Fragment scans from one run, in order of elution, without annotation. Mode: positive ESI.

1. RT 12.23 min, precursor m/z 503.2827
Mass	RelativeIntensity
164.109	163
168.005	143
172.970	152
183.063	180
186.083	160
216.922	143
301.171	123
313.120	129
353.227	120
357.188	135
367.206	198
372.301	137
399.233	198
414.137	129
443.340	117
446.249	135
457.278	306
458.293	186
477.182	169
477.951	132
501.426	149
503.282	999

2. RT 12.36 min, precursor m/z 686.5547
Mass	RelativeIntensity
63.028	469
113.133	536
152.076	390
156.984	384
195.068	457
197.084	591
221.042	664
223.058	627
229.142	384
240.063	396
246.144	639
274.147	439
276.159	999
288.201	408
294.137	402
313.122	463
355.057	384
382.865	469
399.329	481
545.458	384
577.368	719
616.573	493

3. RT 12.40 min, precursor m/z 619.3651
Mass	RelativeIntensity
158.978	125
215.002	125
233.120	144
264.267	461
282.284	221
312.294	120
361.038	120
362.297	137
364.317	115
446.316	118
456.979	156
477.999	118
540.007	175
557.390	118
557.456	125
573.349	235
599.449	122
616.466	127
616.582	238
617.479	149
617.588	125
619.365	999

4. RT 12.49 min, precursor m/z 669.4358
Mass	RelativeIntensity
87.045	299
96.972	212
101.068	252
157.124	220
195.031	244
206.136	260
208.948	252
224.077	240
261.179	252
265.280	232
281.172	240
358.230	216
407.184	193
410.267	205
447.056	271
448.971	268
512.941	232
627.000	205
655.107	197
666.649	201
667.612	232
669.437	999

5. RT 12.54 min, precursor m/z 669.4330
Mass	RelativeIntensity
87.046	769
117.089	361
219.126	408
239.081	348
241.067	348
247.821	414
257.231	414
264.177	453
269.173	434
283.265	355
311.321	355
317.862	355
372.247	453
399.326	703
400.325	361
431.119	421
431.231	348
467.316	368
613.385	388
667.384	467
667.502	361
669.432	999

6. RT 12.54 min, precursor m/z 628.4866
Mass	RelativeIntensity
116.067	81
159.070	90
164.149	78
223.089	108
242.283	78
250.249	77
264.303	83
286.187	68
352.293	81
369.304	75
371.090	101
376.987	77
393.143	72
546.369	69
548.536	74
560.502	999
561.502	386
562.008	74
568.378	83
585.384	75
592.461	72
607.540	84

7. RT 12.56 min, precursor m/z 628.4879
Mass	RelativeIntensity
242.283	91
256.247	118
264.271	207
283.262	89
296.269	115
315.301	87
340.365	100
359.382	91
365.354	86
367.362	89
371.186	83
387.320	122
399.010	87
511.514	91
515.311	81
560.498	999
561.509	622
562.323	92
562.508	118
563.491	81
625.551	130
626.402	86

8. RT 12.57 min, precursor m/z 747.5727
Mass	RelativeIntensity
80.945	112
114.036	105
120.971	176
180.071	102
184.069	224
203.124	134
206.890	112
292.235	105
300.113	124
347.246	138
375.268	119
445.271	107
465.221	138
523.329	105
560.497	219
573.470	124
635.439	169
680.549	114
698.064	134
744.659	167
745.567	169
747.574	999

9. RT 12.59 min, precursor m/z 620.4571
Mass	RelativeIntensity
80.947	221
213.089	228
251.165	239
264.269	468
331.950	202
335.137	236
339.339	198
371.240	195
382.982	213
419.746	206
423.391	206
459.958	198
462.289	213
558.010	202
560.500	976
561.344	232
561.506	999
562.497	318
617.898	206
618.469	273
618.556	206
618.599	475

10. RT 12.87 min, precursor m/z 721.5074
Mass	RelativeIntensity
95.085	92
97.062	85
184.073	94
267.269	85
302.723	92
330.214	111
485.417	114
495.268	84
537.395	88
551.326	165
577.513	106
605.543	158
607.384	383
608.401	114
663.464	140
665.457	90
666.452	85
685.437	999
704.656	95
718.570	97
719.456	98
719.573	111

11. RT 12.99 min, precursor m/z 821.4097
Mass	RelativeIntensity
153.103	92
154.061	98
156.134	121
156.160	107
159.110	96
160.087	122
161.135	119
184.075	168
200.003	98
258.160	103
291.213	92
475.334	126
537.397	113
664.448	103
685.436	999
685.693	119
686.435	448
686.529	111
704.433	98
724.587	96
762.500	100
818.566	105

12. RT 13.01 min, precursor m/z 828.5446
Mass	RelativeIntensity
65.034	101
81.034	93
109.106	119
150.049	111
164.104	105
165.114	404
166.098	999
167.105	268
167.164	103
168.137	97
170.093	99
233.165	95
292.299	93
364.055	91
630.631	150
631.477	93
661.615	146
686.434	148
760.487	103
761.500	117
810.681	111
825.608	99

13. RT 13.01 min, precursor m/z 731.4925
Mass	RelativeIntensity
184.073	57
614.963	31
685.436	101
686.440	876
687.441	999
688.445	208
689.454	30
728.467	43

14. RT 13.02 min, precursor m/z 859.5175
Mass	RelativeIntensity
104.868	102
164.007	110
195.125	128
196.134	128
197.070	999
198.181	90
200.164	154
201.115	185
214.152	124
331.248	96
391.297	90
427.290	132
429.248	102
468.284	148
472.111	108
506.322	94
534.369	90
537.379	100
617.509	88
663.456	185
774.558	110
795.606	94

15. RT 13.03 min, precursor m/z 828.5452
Mass	RelativeIntensity
124.087	312
162.107	93
163.100	108
164.122	108
165.113	289
166.099	999
166.131	121
167.098	210
169.135	131
184.071	168
259.164	91
355.073	172
379.206	106
429.079	99
431.306	104
631.612	91
632.622	97
649.690	90
714.616	91
739.529	106
765.495	113
811.660	90

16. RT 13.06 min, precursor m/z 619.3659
Mass	RelativeIntensity
181.086	280
184.108	285
264.268	868
269.992	210
291.314	202
307.130	272
331.946	202
393.979	364
415.968	215
489.515	219
526.056	250
540.006	250
573.370	442
579.335	237
579.603	210
595.804	223
595.901	237
603.110	219
617.473	298
617.506	408
617.567	372
619.370	999

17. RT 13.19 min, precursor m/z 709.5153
Mass	RelativeIntensity
90.980	145
184.074	166
289.080	152
369.885	143
439.205	445
495.262	367
496.268	335
549.212	137
549.484	204
551.330	523
552.334	421
553.323	139
571.457	154
607.390	679
608.398	466
609.402	183
634.974	154
643.527	196
644.536	179
663.457	999
664.456	185
669.445	238

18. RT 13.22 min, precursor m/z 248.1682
Mass	RelativeIntensity
72.091	116
107.059	99
124.087	999
125.090	164
133.084	96
146.060	131
147.880	79
148.087	136
165.116	53
175.061	75
175.092	79
176.070	99
188.070	118
189.102	99

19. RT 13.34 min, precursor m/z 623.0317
Mass	RelativeIntensity
244.889	228
264.261	269
271.932	220
289.976	274
334.912	253
351.956	236
354.945	232
371.730	253
396.941	224
415.962	427
455.999	344
456.988	307
475.998	228
477.984	638
510.678	253
540.014	999
541.008	232
558.016	282
558.071	253
567.540	311
621.065	369
623.031	983

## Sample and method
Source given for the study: Homo sapiens
Acquired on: maXis
Preparation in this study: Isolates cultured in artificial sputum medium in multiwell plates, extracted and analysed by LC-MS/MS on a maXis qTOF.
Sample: medium: artificial sputum medium; material: culture
Dataset: CF Strains ASM Media
